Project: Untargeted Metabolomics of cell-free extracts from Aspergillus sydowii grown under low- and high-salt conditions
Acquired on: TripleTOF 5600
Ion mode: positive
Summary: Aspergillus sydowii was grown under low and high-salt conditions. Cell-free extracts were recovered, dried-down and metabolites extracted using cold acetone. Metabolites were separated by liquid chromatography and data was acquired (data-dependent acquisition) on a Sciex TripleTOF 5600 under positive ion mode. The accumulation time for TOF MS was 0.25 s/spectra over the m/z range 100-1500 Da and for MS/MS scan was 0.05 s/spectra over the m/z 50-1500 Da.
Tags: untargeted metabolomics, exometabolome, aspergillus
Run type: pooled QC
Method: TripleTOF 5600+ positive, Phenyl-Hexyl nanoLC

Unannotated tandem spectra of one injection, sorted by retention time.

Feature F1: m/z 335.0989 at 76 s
155.080	100
207.067	31
289.066	21
319.196	13
181.025	10
246.983	9
291.103	9
317.050	7
317.103	7
247.014	7
317.018	7
289.145	7
203.055	7
291.071	6
275.028	6
319.218	5
316.972	4
288.959	4
230.999	4
291.008	4

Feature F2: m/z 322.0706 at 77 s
234.020	100
188.986	95
158.972	41
188.014	38
218.992	26
175.975	20
192.016	19
160.985	14
190.037	12
217.984	11
160.957	11
131.953	9
162.000	8
159.978	8
233.992	8
187.982	7
161.001	7
185.961	7
234.045	7
191.986	6
305.144	6
305.161	6

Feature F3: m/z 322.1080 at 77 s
234.019	100
188.985	85
188.013	44
158.973	27
160.991	22
175.973	13
190.032	13
276.028	12
219.000	10
192.014	9
234.908	9
305.176	9
322.107	8
175.121	8
234.048	7
305.146	7
233.992	7
229.990	7
189.983	6
131.952	6
166.083	6
185.965	5

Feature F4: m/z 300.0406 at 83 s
255.007	100
284.050	56
254.036	32
300.039	31
253.997	16
227.012	15
211.016	12
211.916	12
282.054	12
241.997	10
125.070	7
153.066	6
240.954	5
259.014	5
258.999	5
240.993	4
256.057	4
273.012	4

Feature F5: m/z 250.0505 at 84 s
204.007	100
158.973	52
158.001	27
188.985	17
145.965	15
160.017	13
175.979	12
203.965	11
130.979	11
192.005	8
232.154	8
176.990	7
204.056	7
158.035	7
102.947	6
146.005	6
174.002	6
232.015	6
152.032	5
161.962	5
131.951	4
114.986	4

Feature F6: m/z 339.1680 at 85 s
185.090	100
202.177	58
155.080	46
234.896	21
250.883	11
234.912	11
293.058	10
142.948	10
136.934	9
240.978	7
339.165	7
293.084	7
185.048	6
253.144	6
292.018	5
265.035	5
195.093	4
321.169	4

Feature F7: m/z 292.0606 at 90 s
234.018	100
188.984	88
158.973	50
188.015	43
160.988	18
204.009	18
175.973	15
158.004	13
190.030	13
250.883	12
189.997	10
245.883	9
192.005	8
218.992	8
234.055	7
205.993	7
202.027	6
173.967	6
274.107	6
206.027	6
274.132	5
145.967	5

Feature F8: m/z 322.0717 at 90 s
234.018	100
188.984	94
188.013	35
158.973	33
160.990	17
218.996	13
192.006	11
160.954	11
175.977	8
190.032	7
146.971	6
189.989	6
276.040	5
215.964	5
305.162	5
185.961	5
190.022	4

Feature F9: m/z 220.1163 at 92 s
205.159	100
220.116	65
132.102	13
202.111	8
174.011	8
204.144	4

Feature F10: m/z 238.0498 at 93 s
192.009	100
146.974	68
146.003	51
176.985	32
131.953	23
148.018	20
116.965	19
192.047	12
192.104	12
222.080	11
238.047	10
220.095	10
202.082	9
145.965	8
221.154	8
115.959	8
130.942	7
133.964	7
136.068	6
194.196	6
221.103	6
127.989	6

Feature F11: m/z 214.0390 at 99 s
173.012	100
156.085	72
158.028	70
141.002	50
197.091	42
196.096	30
155.081	29
84.960	13
154.088	8
169.910	6
197.107	6
196.122	6
196.020	5
195.908	5
195.944	5
167.993	5
196.032	5
156.028	4
186.132	4
183.918	4
144.092	4

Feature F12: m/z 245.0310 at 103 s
157.035	100
157.097	69
113.035	41
129.004	26
203.055	20
158.973	17
204.008	16
157.123	11
175.046	11
156.982	10
198.970	9
186.988	9
139.112	9
181.100	9
157.161	9
158.004	9
198.909	8
145.965	8
201.061	7
128.949	7
187.027	7
185.900	6

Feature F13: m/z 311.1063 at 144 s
155.081	100
223.059	93
311.107	21
157.088	16
221.085	15
293.107	15
207.034	12
156.083	11
218.929	8
241.071	8
253.059	7
182.076	5
195.061	5
265.014	5
293.083	4

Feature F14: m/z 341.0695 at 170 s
295.031	100
277.023	51
295.051	45
155.081	45
187.106	43
253.012	42
253.050	40
321.051	36
283.060	35
182.080	34
255.005	29
209.026	26
254.013	21
248.887	21
242.994	19
294.883	18
323.021	18
313.052	18
300.033	17
323.064	17
253.087	16
295.105	16

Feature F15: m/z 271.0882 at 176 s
229.091	100
183.049	74
201.059	22
225.059	22
181.033	21
224.984	21
229.215	18
197.029	15
136.931	11
153.001	7
183.015	6
211.057	6
124.972	5
199.049	4

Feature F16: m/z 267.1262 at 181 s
267.129	100
221.086	55
225.110	49
221.153	42
179.072	26
209.007	23
250.972	22
178.996	22
169.096	20
123.005	19
151.032	13
177.075	11
150.999	11
165.089	11
225.999	11
203.089	10
197.074	9
211.100	9
179.096	8
220.939	8
211.148	8
193.042	7

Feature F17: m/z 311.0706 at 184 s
155.082	100
223.058	94
157.086	17
207.034	16
221.086	16
241.066	16
156.083	12
291.078	7
293.086	6
218.935	5
265.034	5
265.056	4
225.038	4
293.115	4
253.049	4
253.021	4

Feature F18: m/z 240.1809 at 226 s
195.124	100
182.054	11
193.937	9
194.050	8
180.041	7
198.065	7
222.063	5
193.925	5
222.084	5
133.087	5

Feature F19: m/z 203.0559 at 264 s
157.035	100
203.059	30
129.003	27
175.044	12
129.069	7
115.114	6
156.960	5
184.997	5
157.097	5
86.994	4
183.048	4
145.122	4

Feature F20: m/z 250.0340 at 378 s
204.008	100
158.974	61
158.003	54
145.967	25
173.995	23
188.985	18
161.963	16
160.020	15
130.979	14
175.978	13
131.951	10
146.001	8
157.965	8
204.047	8
192.007	6
159.980	6
102.947	6
146.975	5
158.037	5
160.991	4

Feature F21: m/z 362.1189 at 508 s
316.069	100
270.067	68
271.042	55
243.041	45
270.039	23
272.079	22
273.041	21
270.027	19
213.969	18
243.870	17
244.040	17
316.111	17
198.029	15
270.103	15
250.086	14
321.112	13
315.971	13
334.080	12
234.010	11
218.029	11
242.048	10
229.056	10

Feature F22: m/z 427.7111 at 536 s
329.201	100
159.077	51
187.071	50
427.710	48
410.198	44
226.118	43
272.174	40
141.064	34
409.690	31
283.136	31
410.173	29
362.133	27
301.114	26
397.185	25
269.148	23
418.654	20
325.149	19
269.139	17
334.684	17
255.114	16
306.185	15
352.158	15

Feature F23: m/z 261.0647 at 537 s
173.012	100
197.091	53
215.072	24
157.025	10
84.962	10
132.102	8
215.032	8
243.099	8
157.037	7
191.024	5
173.105	4
173.121	4

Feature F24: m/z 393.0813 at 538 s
393.084	100
309.177	17
305.093	15
375.229	13
357.198	13
150.025	9
247.027	7
249.096	5
375.204	5
329.172	5
239.160	4
357.148	3
317.109	3
226.094	3
151.030	2
364.689	2
244.097	1
166.052	1

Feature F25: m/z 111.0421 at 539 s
111.044	100
69.074	16
69.068	12
83.082	6

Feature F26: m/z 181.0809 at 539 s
98.976	100
121.069	80
140.000	79
163.154	27
163.064	21
152.063	19
139.963	19
134.966	18
78.998	14
157.018	13
153.071	13
137.056	9
134.946	6

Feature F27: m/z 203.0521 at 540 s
203.052	100
157.034	32
129.006	13
157.021	9
115.113	7
129.073	5
86.992	4
98.974	4
133.097	4
89.062	4
156.971	3
185.107	3
183.056	3
161.095	3
145.113	2
139.113	2
126.986	2
156.957	2
156.966	2
175.040	1
175.052	1

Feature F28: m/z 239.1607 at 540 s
239.164	100
193.046	10
151.028	10
194.943	6
146.971	5
221.079	4
193.015	4
183.110	3
165.012	2

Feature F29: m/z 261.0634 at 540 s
173.012	100
197.093	25
84.960	19
157.035	11
215.074	9
203.051	8
191.017	6
201.883	5
198.965	5
215.005	4
214.926	4

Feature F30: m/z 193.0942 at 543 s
146.990	100
146.976	60
147.975	49
147.065	44
165.103	23
118.940	20
174.975	18
165.014	17
149.042	17
147.008	16
129.048	15
123.115	15
175.146	12
137.137	11
133.051	10
107.067	9

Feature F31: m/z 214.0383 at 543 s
173.010	100
158.029	31
140.998	18
84.960	17
168.046	8
191.022	8
196.043	7
168.000	6
196.098	6
156.026	5
196.062	4

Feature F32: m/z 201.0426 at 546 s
143.001	100
173.129	43
84.961	38
136.932	14
183.098	13
182.997	12
155.082	12
155.117	9
182.963	8
86.096	7
159.944	6
157.086	6
137.965	5
141.956	5
183.121	4
155.973	4
128.108	4
183.062	4

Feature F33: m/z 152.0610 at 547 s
98.975	100
152.063	68
89.063	35
111.044	30
59.052	18
134.025	17
134.035	10
96.078	8
64.024	7
61.031	7
135.101	7
120.042	6
95.933	6
56.967	4

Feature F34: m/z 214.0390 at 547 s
173.012	100
158.026	32
141.000	29
84.960	20
169.059	10
197.100	8
191.024	7
186.130	7
172.990	6
196.109	5
125.979	5
152.028	5

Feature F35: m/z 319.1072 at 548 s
173.014	100
301.129	20
273.122	16
207.072	14
261.056	12
259.247	12
255.086	12
259.118	11
273.071	11
203.060	9
143.005	9
191.018	8
226.973	8
139.013	8
300.898	7
157.049	7
226.944	6
201.072	6
272.931	5
273.094	5
261.000	5
188.986	4

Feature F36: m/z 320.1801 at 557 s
320.178	100
171.078	20
186.990	15
301.192	10
231.990	10
86.062	9
302.057	9
301.210	9
156.975	8
279.026	7
171.986	7
235.149	7
70.068	6
155.079	6
143.084	6
244.175	5
274.016	5
244.150	4
194.077	4
246.013	3
231.960	3
232.033	3

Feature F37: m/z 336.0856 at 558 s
197.964	100
290.049	36
185.963	34
169.967	32
215.979	25
290.031	19
188.987	19
208.069	18
278.129	18
188.014	17
189.085	16
186.978	15
292.145	15
224.012	15
234.023	14
171.950	14
272.027	13
261.969	13
159.941	12
318.089	12
225.955	12
289.897	12

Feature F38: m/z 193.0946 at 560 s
147.972	100
146.998	91
146.974	82
147.048	45
175.135	40
147.060	36
175.044	30
165.106	29
147.033	27
133.061	26
149.024	18
103.987	15
135.048	9
118.947	8

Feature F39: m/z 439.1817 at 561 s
259.112	100
321.092	36
346.168	24
333.049	19
259.129	16
367.047	15
203.055	14
183.093	14
269.117	12
393.005	10
156.079	6
421.688	5
391.141	5

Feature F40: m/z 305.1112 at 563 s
189.124	100
286.138	62
235.083	56
247.048	51
259.091	49
287.146	48
189.027	39
211.108	35
171.121	32
245.088	32
217.166	30
215.079	30
259.109	29
128.998	28
213.038	24
199.078	23
120.082	22
153.010	20
259.200	20
243.075	19
189.141	17
171.972	16

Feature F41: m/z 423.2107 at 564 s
365.106	100
361.081	25
405.153	23
278.155	23
367.141	20
343.173	19
335.060	19
189.008	19
405.189	18
395.202	18
235.070	18
235.089	17
286.138	13
377.011	13
377.135	13
189.088	12
357.124	12
338.135	12
338.152	12
229.120	12
227.064	12
70.073	11

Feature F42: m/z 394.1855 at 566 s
260.016	100
306.110	86
329.171	83
268.130	83
301.143	79
177.086	74
340.174	72
197.964	71
325.162	71
250.112	65
290.056	64
185.959	60
306.025	57
247.889	57
188.011	56
187.068	54
183.078	53
376.165	51
376.201	44
352.169	43
255.123	42
274.019	41

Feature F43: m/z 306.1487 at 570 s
189.087	100
261.087	77
197.097	61
219.171	61
155.083	53
286.138	44
287.139	40
190.090	40
86.062	39
218.022	38
70.067	33
248.038	33
268.128	31
127.087	23
188.018	21
202.997	20
269.135	19
172.078	19
213.930	18
172.997	16
265.001	15
156.080	15

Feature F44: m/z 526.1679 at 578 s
275.993	100
378.025	73
452.094	44
287.993	31
169.961	25
290.052	19
289.000	19
360.019	19
360.009	19
311.991	18
350.061	17
299.999	16
257.970	13
351.072	12
272.005	11
362.073	10
197.959	9
448.108	9
276.998	9
386.091	8
223.978	8
223.987	8

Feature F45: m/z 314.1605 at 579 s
136.061	100
189.088	49
273.040	32
314.162	28
97.029	26
129.102	26
266.111	25
225.015	25
268.126	24
268.067	22
227.041	22
286.143	20
70.069	18
254.146	18
296.090	15
86.058	14
209.928	14
155.083	14
143.020	12
179.040	11
285.163	11
164.045	11

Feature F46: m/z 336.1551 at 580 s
197.962	100
290.044	78
169.965	45
315.173	38
262.021	32
159.079	31
239.151	26
188.017	25
186.976	24
318.139	22
169.101	19
141.068	18
215.973	17
206.031	17
90.059	17
311.173	14
208.063	13
261.972	13
199.973	12
159.942	11
129.111	11
116.071	11

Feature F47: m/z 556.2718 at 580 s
556.276	100
428.214	44
370.172	31
352.166	18
187.110	14
538.260	11
244.128	9
485.246	9
331.164	7
295.139	6
242.119	6
463.726	5
224.103	5
449.223	4
341.145	4
410.203	4
342.184	4
334.145	4
313.142	3
155.084	3
467.234	3
214.121	3

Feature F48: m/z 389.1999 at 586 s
356.066	100
372.094	72
281.056	60
207.026	49
356.089	46
223.065	36
268.004	28
255.068	27
382.212	22
301.145	20
223.079	19
266.996	19
219.028	17
283.088	14
255.055	14
212.928	13
281.039	10
73.056	7
293.037	5
224.923	4

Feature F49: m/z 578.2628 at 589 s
578.259	100
514.239	34
514.749	20
388.214	12
70.068	5
467.239	5
543.253	5
388.241	4
507.229	4
189.085	4
163.110	4
370.211	3
574.268	3
226.122	3
396.181	3
309.155	3
465.705	3
465.723	3
454.226	3
439.165	3
339.155	3
173.128	2

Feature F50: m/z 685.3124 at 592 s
527.247	100
430.195	16
667.312	7
426.198	7
509.236	4

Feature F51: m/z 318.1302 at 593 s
318.132	100
205.082	16
171.073	13
260.127	7
140.135	3
143.079	2
58.065	1

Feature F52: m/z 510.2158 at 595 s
510.216	100
452.685	14
381.165	8
332.085	3

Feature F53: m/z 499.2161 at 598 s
392.158	100
335.137	59
331.164	40
325.150	34
353.146	32
481.201	28
410.176	25
499.210	23
364.159	21
157.099	17
266.112	16
313.154	15
463.204	13
410.158	12
347.135	11
327.173	8
481.241	7
70.066	7
167.081	7
185.093	7
402.219	6
356.213	5

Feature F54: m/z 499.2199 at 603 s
392.152	100
335.135	62
384.193	54
371.187	43
325.150	39
353.185	39
410.165	38
353.146	36
331.171	26
266.112	25
481.230	21
366.185	20
481.202	18
157.099	17
364.170	16
256.135	16
313.158	13
481.256	12
327.174	12
70.066	11
435.195	11
167.086	11

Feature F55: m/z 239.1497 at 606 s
239.153	100
133.087	48
89.062	32
177.114	14
195.126	6
151.097	4

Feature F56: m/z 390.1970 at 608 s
329.197	100
357.064	79
340.159	28
344.013	28
226.119	25
269.148	22
373.104	22
268.998	21
272.173	21
282.054	17
381.190	16
269.994	15
223.065	15
195.113	14
300.034	14
298.013	11
224.074	11
323.136	11
357.099	10
283.136	10
155.083	8
266.998	8

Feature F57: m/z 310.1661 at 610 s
177.104	100
178.071	96
178.104	61
136.063	45
120.084	33
244.174	32
245.167	30
121.084	30
264.112	28
220.014	27
226.153	25
265.023	23
302.184	20
205.092	19
221.148	18
301.204	16
264.151	13
208.121	12
171.075	12
244.155	12
222.077	12
222.151	12

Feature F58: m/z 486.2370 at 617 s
189.087	100
185.176	21
86.060	20
184.167	20
187.110	16
342.213	13
463.728	12
201.091	10
438.194	10
428.190	9
272.124	9
352.203	9
226.118	8
300.111	8
171.081	7
373.175	7
357.161	7
299.161	6

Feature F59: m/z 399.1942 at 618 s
268.128	100
313.189	79
70.067	61
311.087	60
242.116	50
155.082	49
211.111	47
367.181	45
189.089	44
325.160	42
133.063	42
159.074	41
170.046	40
173.053	39
303.129	36
380.200	34
205.076	32
311.174	31
169.134	31
374.175	28
373.164	28
367.206	28

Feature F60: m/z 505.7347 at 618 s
488.147	100
244.130	99
414.199	70
357.157	54
467.224	44
454.191	42
189.087	36
401.985	30
396.186	25
357.188	23
339.167	23
469.123	21
431.211	21
395.095	20
342.178	18
155.080	17
260.126	16
383.176	15
361.144	14
211.115	11
172.076	10
171.080	10

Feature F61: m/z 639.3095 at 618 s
511.249	100
396.193	16
341.180	14
524.248	14
339.166	12
639.311	8

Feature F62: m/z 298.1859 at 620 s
136.062	100
282.052	82
253.129	22
298.187	13
163.042	4

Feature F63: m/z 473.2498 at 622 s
471.230	100
380.191	85
471.250	57
361.715	50
187.106	44
70.068	35
400.247	31
175.133	27
249.148	22
245.119	21
431.219	19
380.688	18
299.207	16
155.084	14
209.106	13
171.077	12
303.140	12
